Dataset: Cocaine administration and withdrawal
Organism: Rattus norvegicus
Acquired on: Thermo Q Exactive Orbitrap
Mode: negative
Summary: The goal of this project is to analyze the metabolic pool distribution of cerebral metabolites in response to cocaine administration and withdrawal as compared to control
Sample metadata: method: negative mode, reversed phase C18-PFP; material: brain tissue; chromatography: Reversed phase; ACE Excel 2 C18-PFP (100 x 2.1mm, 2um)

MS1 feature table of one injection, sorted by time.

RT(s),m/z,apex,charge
336,652.6,1.6e4,-
336,670.5,1.3e4,-
336,352.3,1.3e4,-
336,608.9,1.1e4,-
336,992.0,1.1e4,-
336,225.2,1.0e4,-
336,527.4,1.0e4,-
336,574.5,9.9e3,-
336,794.3,8.7e3,-
336,705.0,8.6e3,-
336,907.4,7.0e3,-
336,334.3,3.4e4,-
336,796.6,2.4e4,-
336,959.5,1.8e4,-
336,720.4,1.1e4,-
336,622.7,1.0e4,-
336,585.6,7.9e3,-
336,995.6,6.4e3,-
336,655.5,5.7e3,-
336,760.6,4.1e4,-
336,908.5,2.9e4,-
336,577.5,2.2e4,-
336,926.5,1.6e4,-
336,605.1,1.5e4,-
336,741.5,1.2e4,-
336,947.4,1.2e4,-
336,990.9,1.0e4,-
336,201.2,9.5e3,-
336,437.4,7.9e3,-
336,137.0,6.5e3,-
337,885.7,4.1e4,-
337,913.5,2.8e4,-
337,864.2,2.7e4,-
337,718.6,2.6e4,-
337,904.4,2.5e4,1
337,460.5,2.2e4,-
337,249.2,2.0e4,-
337,375.0,1.9e4,-
337,710.3,1.9e4,-
337,939.1,1.9e4,-
337,930.3,1.9e4,-
337,689.2,1.8e4,-
337,231.2,1.8e4,-
337,586.6,1.6e4,-
337,911.3,1.6e4,-
337,628.5,1.5e4,-
337,920.3,1.2e4,-
337,543.2,1.2e4,-
337,716.6,1.1e4,-
337,667.1,1.1e4,-
337,685.6,9.9e3,-
337,523.4,9.4e3,-
337,974.7,8.8e3,-
337,482.4,8.8e3,-
337,669.5,8.3e3,-
337,828.6,3.5e4,-
337,395.4,2.5e4,-
337,774.7,2.5e4,1
337,743.6,2.2e4,-
337,730.2,1.9e4,-
337,452.4,1.8e4,-
337,397.4,1.7e4,-
337,396.7,1.6e4,-
337,607.0,1.6e4,-
337,918.7,1.4e4,-
337,465.5,1.4e4,-
337,122.0,1.4e4,-
337,971.0,1.3e4,-
337,800.8,1.3e4,-
337,406.8,1.3e4,-
337,301.2,1.2e4,-
337,229.2,1.2e4,-
337,411.7,1.0e4,-
337,388.1,8.1e3,-
337,762.7,7.9e3,-
337,193.2,7.7e3,-
337,748.5,7.3e3,-
338,931.7,2.1e4,-
338,400.0,2.1e4,-
338,672.8,2.0e4,-
338,355.4,2.0e4,-
338,326.3,2.0e4,-
338,869.6,1.8e4,-
338,683.5,1.3e4,-
338,464.5,1.1e4,-
338,691.4,1.1e4,-
338,323.0,1.1e4,-
338,766.7,9.0e3,-
338,522.3,8.9e3,-
338,343.3,8.8e3,-
338,786.6,8.4e3,-
338,342.4,6.6e3,-
338,701.7,6.5e3,-
338,250.5,6.4e3,-
338,643.7,6.2e3,-
338,709.2,6.1e3,-
338,591.9,3.2e4,-
338,578.1,3.2e4,-
338,634.7,1.6e4,-
338,868.6,1.4e4,-
338,630.5,1.2e4,-
338,461.4,9.5e3,-
338,611.3,8.8e3,-
338,405.7,8.0e3,-
338,793.4,6.0e3,-
338,416.6,5.8e3,-
338,703.7,5.6e3,-
338,579.1,2.4e4,-
338,412.8,2.3e4,-
338,347.4,2.2e4,-
338,905.6,1.4e4,1
338,992.9,1.4e4,-
338,87.0,1.1e4,-
338,505.5,1.0e4,-
338,937.4,9.8e3,-
338,501.3,6.8e3,-
338,158.1,5.9e3,-
339,895.3,4.1e4,1
339,398.8,3.4e4,-
339,864.6,1.5e4,-
339,797.2,1.2e4,-
339,935.0,1.2e4,-
339,881.0,1.2e4,-
339,852.4,1.1e4,-
339,771.0,8.6e3,1
339,506.6,8.0e3,-
339,666.7,7.9e3,-
339,263.2,7.7e3,-
339,988.9,6.4e3,-
339,784.5,3.5e4,1
339,359.4,3.1e4,-
339,369.2,2.0e4,-
339,915.2,1.9e4,-
339,911.1,1.7e4,-
339,979.7,1.7e4,-
339,782.7,1.4e4,-
339,945.4,1.2e4,-
339,966.0,1.2e4,1
339,805.2,9.6e3,-
339,631.0,7.4e3,-
339,401.1,6.9e3,-
339,548.3,6.6e3,-
339,867.4,6.5e3,-
340,885.5,2.0e4,-
340,921.7,1.5e4,1
340,473.4,1.4e4,-
340,368.6,1.2e4,-
340,938.4,1.2e4,1
340,954.4,1.1e4,-
340,971.6,1.1e4,-
340,994.9,1.1e4,-
340,289.3,9.0e3,-
340,920.5,8.9e3,-
340,502.4,7.7e3,-
340,562.8,7.2e3,-
340,985.0,6.9e3,-
340,622.7,6.5e3,-
340,348.3,6.5e3,-
340,271.2,6.0e3,-
340,704.6,5.9e3,-
340,275.2,3.3e4,1
340,219.2,3.3e4,1
340,858.5,3.0e4,-
340,898.3,2.5e4,-
340,257.3,2.1e4,-
340,959.3,1.8e4,-
340,930.7,1.7e4,-
340,675.6,9.2e3,-
340,682.6,7.3e3,-
340,604.8,6.3e3,-
340,737.6,6.1e3,-
340,609.7,6.0e3,-
340,392.6,3.8e4,-
340,822.1,2.9e4,-
340,380.6,1.7e4,-
340,477.7,1.4e4,-
340,929.5,1.2e4,-
340,627.3,1.1e4,-
340,360.4,1.1e4,-
340,729.7,1.0e4,1
340,713.7,9.6e3,-
340,951.4,9.4e3,-
341,531.5,2.6e4,-
341,978.6,2.5e4,-
341,282.4,2.1e4,-
341,617.8,1.8e4,-
341,903.6,1.8e4,-
341,379.4,1.8e4,-
341,742.7,1.4e4,-
341,745.4,1.4e4,1
341,992.4,1.4e4,-
341,545.5,9.3e3,-
341,603.7,8.7e3,-
341,411.1,2.9e4,-
341,915.9,1.6e4,-
341,692.1,1.4e4,-
341,914.0,1.4e4,-
341,994.0,1.1e4,-
341,944.3,9.1e3,-
341,407.2,8.2e3,-
